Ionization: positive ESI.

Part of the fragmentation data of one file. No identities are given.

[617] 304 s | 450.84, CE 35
moz = [323.01,323.92,328.81,345.04,346.74,361.32,376.98,378.81,390.95,394.88,406.67,407.71,425.79,432.72,438.83,441.07,441.75,450.98];
i = [100,36,19,27,19,30,30,26,42,28,24,36,23,60,34,25,36,35];

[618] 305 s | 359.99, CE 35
moz = [232.88,285.98,287.72,290.92,299.85,301.87,302.92,315.82,316.86,331.84,332.94,333.72,341.33,341.94,343.25,350.21,351.29,359.75];
i = [24,18,24,18,23,28,17,100,44,25,24,26,28,44,24,57,19,43];

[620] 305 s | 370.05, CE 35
moz = [242.02,242.93,260.89,297.15,297.92,299.76,306.94,312.93,313.94,324.31,326.06,326.84,328.85,350.50,351.92,360.43,363.46,369.93];
i = [28,44,18,15,15,16,100,25,15,14,26,23,18,16,64,17,69,61];

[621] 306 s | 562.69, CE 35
moz = [435.00,498.36,544.69,553.69,554.49];
i = [3,5,17,100,6];

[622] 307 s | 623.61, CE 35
moz = [235.09,263.10,274.36,307.06,326.14,332.08,343.55,344.23,350.24,403.18,431.12,434.95,495.06,558.65,605.38,606.47,607.49,614.06];
i = [8,12,6,12,8,11,7,23,6,10,14,18,20,6,58,100,13,9];

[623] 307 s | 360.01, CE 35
moz = [204.99,232.85,285.94,290.88,295.68,299.92,301.26,302.03,303.78,305.07,315.86,316.80,333.60,342.03,343.14,350.37,351.05,359.78];
i = [17,28,16,25,21,39,15,16,20,21,100,42,23,52,23,20,24,69];

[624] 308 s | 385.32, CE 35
moz = [256.90,257.89,274.83,312.93,321.22,322.06,325.08,329.95,340.94,342.04,343.00,344.47,356.68,360.05,366.93,368.20,375.78,376.66];
i = [72,100,45,34,29,27,35,26,25,44,32,52,30,26,62,48,40,25];

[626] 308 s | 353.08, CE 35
moz = [224.85,225.95,227.03,242.77,243.80,244.88,262.92,278.97,282.22,289.15,296.77,308.82,309.83,314.81,324.03,325.98,334.58,343.80];
i = [49,33,46,21,20,15,15,18,51,39,100,17,31,30,15,16,29,21];

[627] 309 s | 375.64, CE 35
moz = [223.95,246.91,248.99,270.05,284.97,300.88,302.88,304.14,307.04,308.01,310.90,328.89,329.99,331.05,331.93,346.89,356.96,358.06];
i = [25,14,25,13,17,26,12,12,97,12,100,19,16,17,16,25,27,12];

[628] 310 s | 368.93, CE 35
moz = [218.82,241.87,242.92,285.53,295.13,303.40,309.15,310.27,311.87,312.95,324.95,325.97,326.67,343.08,351.06,351.79,359.56,368.89];
i = [23,38,36,28,36,26,27,20,37,42,42,42,20,20,29,53,49,100];

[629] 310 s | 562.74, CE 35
moz = [489.44,498.37,544.82,545.44,553.69];
i = [5,4,13,4,100];

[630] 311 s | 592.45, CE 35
moz = [234.11,315.10,321.18,323.05,341.15,355.26,372.41,373.25,390.34,393.15,408.32,410.27,428.30,446.21,520.27,521.47,574.33,583.28];
i = [14,6,28,7,9,19,7,8,13,7,61,15,21,15,6,12,100,18];

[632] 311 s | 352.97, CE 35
moz = [224.80,225.93,226.94,228.90,244.92,276.75,282.22,289.00,295.97,296.91,308.73,309.78,311.77,314.82,324.99,333.09,334.64,352.90];
i = [70,47,56,24,30,28,58,66,22,100,32,24,31,32,38,25,60,65];

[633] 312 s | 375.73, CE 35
moz = [224.06,237.99,248.87,269.82,282.97,300.97,302.00,306.95,310.89,311.94,328.66,330.93,332.00,346.77,347.82,357.05,357.88,366.71];
i = [28,12,20,18,11,24,13,100,94,13,22,11,16,25,11,13,17,13];

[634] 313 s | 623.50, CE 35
moz = [235.20,257.21,263.11,306.98,321.30,326.16,332.12,344.11,350.16,403.19,431.13,434.96,494.98,548.91,563.15,605.44,606.42,613.92];
i = [6,6,8,13,5,7,11,21,8,8,15,18,27,5,5,48,100,6];

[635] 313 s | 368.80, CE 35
moz = [182.95,201.03,218.91,241.91,242.94,285.87,294.97,303.66,311.31,313.09,324.68,325.71,340.90,349.99,351.04,351.84,359.23,368.84];
i = [40,42,35,50,50,32,44,52,96,35,56,65,49,53,80,58,70,100];

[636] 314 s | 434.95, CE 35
moz = [307.00,378.85,434.72];
i = [100,3,4];

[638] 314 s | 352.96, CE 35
moz = [224.99,225.92,226.95,243.87,244.86,282.14,289.10,291.35,296.98,309.85,314.82,325.15,334.38,335.08,337.70,343.70,344.77,352.84];
i = [80,20,36,17,17,57,52,21,100,23,29,21,20,39,22,18,15,44];

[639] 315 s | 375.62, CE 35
moz = [223.98,240.00,241.95,246.78,249.00,269.98,300.93,302.96,306.95,307.96,311.04,316.01,328.93,330.24,332.02,346.83,356.97,366.60];
i = [20,10,10,9,10,12,11,10,100,9,73,9,9,9,11,18,12,10];

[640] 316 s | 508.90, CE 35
moz = [214.93,345.05,381.05,398.67,432.83,434.95,435.84,437.58,444.44,447.13,447.99,449.43,464.05,490.82,491.74,499.95,501.02,508.53];
i = [18,46,66,15,18,27,17,16,14,21,16,18,25,54,14,100,16,23];

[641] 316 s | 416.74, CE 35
moz = [175.05,230.88,249.85,254.29,288.01,328.06,342.00,342.88,344.95,345.94,353.99,356.32,360.00,363.41,371.70,398.24,399.27,416.82];
i = [100,24,13,27,11,13,21,13,14,12,22,12,11,16,12,32,41,20];

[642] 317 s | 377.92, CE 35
moz = [268.82,291.07,302.93,303.88,309.09,313.95,317.27,319.02,320.95,322.79,333.93,334.85,350.83,359.35,360.16,368.11,368.83,377.83];
i = [34,71,48,100,47,37,58,46,40,35,78,59,67,50,70,90,70,95];

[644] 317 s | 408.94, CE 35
moz = [281.92,294.25,318.25,319.07,341.26,346.40,351.76,355.82,364.04,364.83,366.89,367.79,370.08,390.36,391.24,399.46,400.51,408.89];
i = [11,20,11,13,11,14,100,10,18,30,10,11,12,37,21,52,15,17];

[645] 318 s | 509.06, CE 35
moz = [344.91,380.97,387.29,398.74,399.79,434.82,440.82,442.29,444.92,464.06,464.93,481.86,488.87,490.71,491.67,498.74,499.70,500.42];
i = [74,88,25,29,21,30,20,18,35,31,36,19,22,90,33,17,100,24];

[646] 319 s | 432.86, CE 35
moz = [303.09,304.37,320.94,322.96,356.83,358.96,360.42,369.12,373.03,388.86,389.86,404.32,405.94,407.00,414.69,415.39,423.55,432.95];
i = [30,56,37,30,34,33,37,53,41,33,70,35,35,31,100,33,56,62];

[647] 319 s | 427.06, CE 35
moz = [214.91,232.45,241.89,296.77,298.92,299.90,307.06,320.83,345.03,358.84,364.14,366.39,406.73,408.22,408.98,418.10,418.75,426.96];
i = [44,22,20,19,57,22,13,12,100,17,22,13,17,16,25,12,11,15];

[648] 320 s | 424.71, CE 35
moz = [239.06,296.17,296.98,307.03,349.23,350.08,351.19,359.93,360.92,363.99,365.03,367.02,367.76,368.90,381.13,406.00,407.02,424.96];
i = [34,36,29,100,48,46,47,28,37,36,26,39,45,29,65,74,94,36];

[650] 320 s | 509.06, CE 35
moz = [232.92,307.05,345.12,381.05,382.02,388.95,418.92,433.94,434.92,442.22,453.05,490.89,492.03,493.13,499.14,499.97,501.00,508.92];
i = [14,15,85,46,21,13,14,14,23,13,14,69,21,13,24,100,40,31];

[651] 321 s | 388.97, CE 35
moz = [260.96,298.95,304.89,314.93,328.80,332.25,333.00,344.19,344.93,345.91,346.94,350.89,360.83,370.33,371.14,378.73,379.87,388.68];
i = [18,15,16,72,100,26,21,20,20,24,16,31,39,91,21,16,36,65];

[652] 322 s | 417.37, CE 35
moz = [175.04,176.10,231.86,249.64,289.01,289.94,306.77,342.13,343.03,353.90,358.91,372.89,373.87,388.87,398.38,399.08,400.08,408.12];
i = [100,26,66,30,31,34,36,26,95,61,25,31,42,34,26,94,40,41];

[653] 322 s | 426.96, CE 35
moz = [214.94,240.78,241.83,298.99,299.93,307.07,316.78,344.96,352.92,358.96,363.97,366.04,366.88,382.96,406.90,408.76,409.63,426.76];
i = [44,15,13,63,19,15,12,100,18,11,11,11,10,19,11,26,15,11];

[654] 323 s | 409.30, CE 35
moz = [146.96,280.88,282.00,294.24,318.59,334.99,340.92,346.10,348.45,351.24,351.90,367.82,369.36,391.03,392.14,399.56,400.48,408.90];
i = [9,10,8,100,9,8,8,10,8,8,55,9,14,13,25,12,15,20];

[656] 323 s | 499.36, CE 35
moz = [313.89,370.92,371.89,372.79,388.60,424.14,425.97,431.01,434.54,435.89,453.76,455.08,455.97,470.80,481.04,482.02,489.87,490.49];
i = [22,27,23,14,17,12,15,14,13,26,14,14,13,14,34,17,100,91];

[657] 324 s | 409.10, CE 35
moz = [294.15,318.82,334.87,341.12,345.14,346.04,351.87,352.82,364.84,365.81,367.81,369.33,382.85,390.14,391.13,392.18,399.66,408.75];
i = [51,15,14,13,16,14,100,14,26,18,15,16,15,13,45,15,23,15];

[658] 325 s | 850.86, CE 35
moz = [526.94,616.72,667.29,702.63,705.81,722.43,762.75,769.21,777.75,782.42,788.28,791.29,796.59,806.38,807.56,833.27,837.22,842.62];
i = [15,15,42,22,32,54,44,20,40,20,23,23,21,15,25,100,18,20];

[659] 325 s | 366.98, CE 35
moz = [239.87,240.87,257.81,258.99,293.02,294.97,302.88,307.19,309.09,310.92,323.02,324.20,328.91,339.07,349.10,357.35,358.08,367.11];
i = [26,100,13,24,12,16,18,87,35,32,15,11,25,15,22,22,17,36];

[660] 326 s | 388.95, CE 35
moz = [260.05,260.89,312.85,314.85,328.24,329.00,332.09,332.85,344.84,345.78,346.72,360.97,370.25,371.07,378.36,379.91,382.56,388.82];
i = [28,23,22,58,25,100,25,36,28,20,40,34,82,34,23,45,34,63];

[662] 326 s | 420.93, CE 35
moz = [306.97,316.92,331.03,345.04,345.96,347.00,348.13,348.85,364.25,376.89,377.72,392.76,402.11,402.98,403.72,411.15,411.78,420.82];
i = [77,22,100,37,42,52,21,31,21,34,22,44,33,76,23,22,43,46];

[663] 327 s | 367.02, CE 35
moz = [239.75,240.81,256.65,258.10,258.88,281.11,302.94,307.02,310.08,310.88,322.89,324.06,328.85,338.72,347.16,348.56,352.62,366.82];
i = [25,84,13,13,16,15,13,100,21,39,20,21,19,14,15,22,16,27];

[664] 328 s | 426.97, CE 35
moz = [214.98,232.80,241.85,259.81,296.86,298.91,299.86,309.05,316.89,345.06,352.98,359.00,366.94,382.82,408.04,408.99,417.79,426.72];
i = [39,13,13,11,16,54,15,11,11,100,15,13,11,11,11,27,18,22];

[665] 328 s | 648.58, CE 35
moz = [324.03,411.30,480.18,498.19,499.28,518.84,520.00,520.98,555.91,561.87,567.84,573.82,584.02,630.43,631.40,636.47,638.87,639.77];
i = [8,6,4,4,3,3,5,10,10,3,24,9,12,100,5,27,7,5];

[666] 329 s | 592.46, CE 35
moz = [234.13,315.16,321.23,341.10,355.17,372.39,373.25,390.23,393.17,408.35,410.26,411.30,428.23,446.20,464.20,521.38,574.33,583.25];
i = [16,7,21,9,20,9,8,12,7,59,15,7,22,14,6,9,100,18];

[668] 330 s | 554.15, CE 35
moz = [340.25,404.49,413.34,414.15,426.03,427.09,440.97,448.86,480.12,480.86,489.27,490.18,491.13,510.01,535.64,536.38,545.08,545.98];
i = [10,22,19,24,7,9,7,9,9,8,8,28,7,11,14,15,100,12];

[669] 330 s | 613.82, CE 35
moz = [307.04,355.09,356.31,357.14,358.08,437.02,485.37,486.41,504.20,521.28,523.21,545.62,549.66,551.54,595.32,596.19,597.13,604.62];
i = [24,24,40,32,41,13,61,100,9,8,9,10,8,24,23,52,14,56];

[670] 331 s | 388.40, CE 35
moz = [243.93,258.08,260.00,260.92,314.94,324.59,328.91,330.79,331.86,332.89,343.96,344.91,345.94,346.81,359.92,360.83,370.20,370.96];
i = [25,53,35,25,24,25,100,23,26,36,27,56,24,21,34,60,47,24];

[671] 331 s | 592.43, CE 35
moz = [234.19,272.20,314.48,321.17,341.02,355.31,372.33,373.33,390.22,393.20,408.28,410.19,411.16,428.24,446.27,521.29,574.36,583.21];
i = [13,6,6,24,11,17,6,10,12,7,61,16,7,25,12,11,100,17];

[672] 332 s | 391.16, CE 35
moz = [239.74,257.79,273.06,298.98,300.88,307.05,316.94,318.80,326.85,330.95,344.52,362.99,363.96,366.60,373.14,380.48,381.83,382.86];
i = [48,24,100,56,22,44,32,19,80,28,19,28,18,31,20,18,24,18];

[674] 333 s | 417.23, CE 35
moz = [174.99,175.92,231.83,249.68,254.16,288.81,342.92,344.83,346.44,353.99,360.93,363.15,371.82,372.96,398.32,399.19,400.29,407.77];
i = [100,11,15,18,32,11,31,10,23,28,10,11,11,13,17,53,10,15];

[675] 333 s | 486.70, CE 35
moz = [310.19,354.93,359.08,360.05,376.82,412.20,412.97,413.86,418.99,420.25,423.10,424.21,441.06,442.95,467.86,468.66,477.57,486.81];
i = [34,51,38,31,39,48,31,31,38,31,43,31,34,47,32,100,47,97];

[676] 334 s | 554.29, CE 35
moz = [340.57,404.16,405.00,413.55,427.10,440.01,471.47,472.55,490.21,494.03,495.24,508.94,509.98,535.10,536.00,536.89,545.16,546.00];
i = [8,9,12,77,19,11,15,8,11,10,8,7,7,8,24,20,100,29];

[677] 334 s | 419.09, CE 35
moz = [207.58,233.73,242.90,291.92,307.23,309.75,329.03,344.96,346.02,354.98,362.98,374.61,375.85,400.66,401.45,406.96,410.17,412.25];
i = [22,25,26,24,21,25,28,62,23,35,20,58,31,100,44,33,43,26];

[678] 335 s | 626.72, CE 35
moz = [441.00,497.62,498.34,499.09,499.82,544.67,550.84,551.77,553.23,553.88,556.15,558.59,562.67,581.94,608.43,609.60,617.44,618.21];
i = [12,18,14,17,13,14,14,33,41,92,14,12,71,15,63,34,100,69];

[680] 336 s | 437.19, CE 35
moz = [309.04,310.00,345.06,363.08,392.08,392.92,408.79,418.99,419.97,436.91];
i = [33,4,100,4,6,4,7,4,3,5];

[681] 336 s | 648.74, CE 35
moz = [296.16,324.21,411.40,462.35,480.18,519.96,520.92,555.78,556.80,567.77,573.96,583.94,584.69,630.51,631.36,632.19,636.41,639.17];
i = [6,7,11,5,5,4,5,11,6,30,6,11,5,100,6,4,38,8];

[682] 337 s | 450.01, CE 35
moz = [321.70,323.06,361.87,377.70,385.44,389.72,392.83,393.94,404.85,405.52,408.76,410.95,422.81,431.90,435.70,438.45,441.42,449.91];
i = [41,100,23,26,32,27,25,22,22,37,23,25,22,54,26,26,59,45];

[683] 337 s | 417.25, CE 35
moz = [175.00,231.95,249.60,254.12,288.85,307.03,342.94,345.03,353.90,357.91,360.87,363.32,373.90,374.98,398.41,399.24,406.39,407.74];
i = [100,13,25,25,16,12,24,18,25,13,13,11,17,11,17,49,12,13];

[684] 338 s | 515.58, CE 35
moz = [174.96,242.09,257.12,271.12,274.24,341.27,369.67,385.14,387.07,387.82,388.86,470.67,473.11,495.57,497.22,498.29,499.54,505.95];
i = [51,24,47,22,16,21,10,14,16,27,12,12,14,15,44,100,11,9];

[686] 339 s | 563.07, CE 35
moz = [395.40,435.08,435.86,453.14,489.08,490.95,499.04,501.69,502.62,544.36,545.21,546.14,553.77,554.66];
i = [5,7,9,4,5,4,3,12,4,5,20,6,100,74];

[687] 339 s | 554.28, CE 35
moz = [227.06,325.15,340.28,404.51,413.56,414.45,425.95,440.04,471.52,480.08,481.65,489.99,493.38,510.18,535.86,536.65,544.90,545.69];
i = [8,9,12,10,59,11,8,11,12,8,8,21,7,8,22,16,77,100];

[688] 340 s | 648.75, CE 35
moz = [324.10,411.35,462.33,480.29,520.12,521.07,555.95,556.98,561.63,567.70,573.93,574.99,583.96,584.90,630.53,631.45,636.54,639.11];
i = [6,9,8,6,3,10,9,4,7,31,4,5,8,4,100,9,34,10];

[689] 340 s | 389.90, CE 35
moz = [314.91,316.04,326.06,328.89,329.96,330.95,332.74,334.01,334.78,344.68,346.03,346.82,360.82,361.80,370.94,371.90,380.70,389.83];
i = [15,14,16,100,19,19,17,17,11,11,21,15,12,13,11,28,35,17];

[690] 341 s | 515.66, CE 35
moz = [175.02,242.10,257.07,271.13,338.95,440.99,441.90,443.96,456.05,470.62,471.91,473.80,497.04,498.34,499.59,505.70,506.65,515.86];
i = [20,20,49,15,17,27,21,17,24,33,25,15,53,100,16,16,28,30];

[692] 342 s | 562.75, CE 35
moz = [435.07,489.23,489.97,498.35,502.91,544.31,545.15,546.07,552.92,553.84,554.59,562.71];
i = [13,5,5,4,4,8,22,5,11,100,23,4];

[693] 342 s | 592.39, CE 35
moz = [234.06,272.08,315.16,321.33,341.12,355.33,372.26,373.24,390.18,393.20,408.27,410.18,411.28,428.27,446.24,521.38,574.41,583.14];
i = [13,6,7,24,8,20,7,8,11,6,63,17,8,23,16,11,100,23];

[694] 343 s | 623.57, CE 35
moz = [235.00,263.13,274.26,307.04,326.28,332.18,344.26,350.27,361.18,403.18,420.45,431.11,434.98,495.03,563.36,604.81,605.49,606.44];
i = [6,9,4,12,7,12,27,6,5,10,4,16,16,24,4,4,51,100];

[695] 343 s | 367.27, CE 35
moz = [200.93,218.62,239.76,240.81,248.80,256.96,258.75,300.03,302.85,307.06,309.03,310.73,321.98,328.01,329.05,340.11,348.61,357.67];
i = [20,15,33,100,10,25,23,11,21,74,32,47,13,14,25,10,22,19];

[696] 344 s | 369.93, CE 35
moz = [128.83,243.01,260.87,291.45,295.17,299.31,300.32,307.12,311.84,312.91,314.91,325.07,326.96,341.99,351.82,360.77,363.45,369.88];
i = [11,23,11,12,9,11,13,100,11,11,15,11,13,9,78,12,90,22];

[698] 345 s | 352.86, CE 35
moz = [207.84,218.84,224.75,225.87,226.92,242.71,244.81,276.58,288.99,296.73,306.91,308.38,309.01,314.91,334.33,335.10,344.02,352.99];
i = [12,14,100,49,21,17,19,12,43,41,21,17,26,20,13,27,19,29];

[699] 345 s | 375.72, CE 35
moz = [223.99,240.11,241.89,249.03,269.97,283.01,300.99,306.91,308.07,310.95,312.10,316.10,328.82,330.19,346.65,356.86,358.05,366.30];
i = [27,11,13,15,17,9,6,100,10,84,10,6,14,8,16,8,7,6];

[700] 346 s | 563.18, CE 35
moz = [435.08,435.77,453.62,490.02,544.71,545.46,553.50,554.26];
i = [5,7,3,5,12,3,55,100];

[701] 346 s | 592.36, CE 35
moz = [216.12,234.20,315.11,321.23,341.14,355.26,372.21,373.34,390.25,408.18,410.17,411.25,428.20,446.30,521.38,574.45,582.83,583.54];
i = [6,16,7,25,9,20,7,9,12,65,17,6,19,14,10,100,14,13];

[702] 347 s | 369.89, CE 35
moz = [227.15,241.12,242.14,242.94,260.45,299.68,300.48,307.03,311.10,311.93,313.07,325.09,326.21,328.10,329.11,351.71,363.33,369.79];
i = [10,11,14,24,9,12,18,100,12,13,18,11,9,9,12,82,78,41];

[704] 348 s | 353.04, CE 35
moz = [215.92,224.79,225.84,226.97,228.85,229.91,242.87,243.83,244.76,262.95,282.01,289.00,296.93,309.09,315.00,334.93,342.80,353.13];
i = [18,85,27,50,25,18,22,17,32,22,27,100,97,17,26,33,15,17];

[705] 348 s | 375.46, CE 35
moz = [223.91,229.01,239.98,241.95,249.06,269.89,283.01,301.05,306.98,308.05,310.98,328.98,330.01,331.01,346.88,347.81,356.85,366.15];
i = [36,6,11,13,18,20,9,6,100,9,97,11,18,8,13,8,7,6];
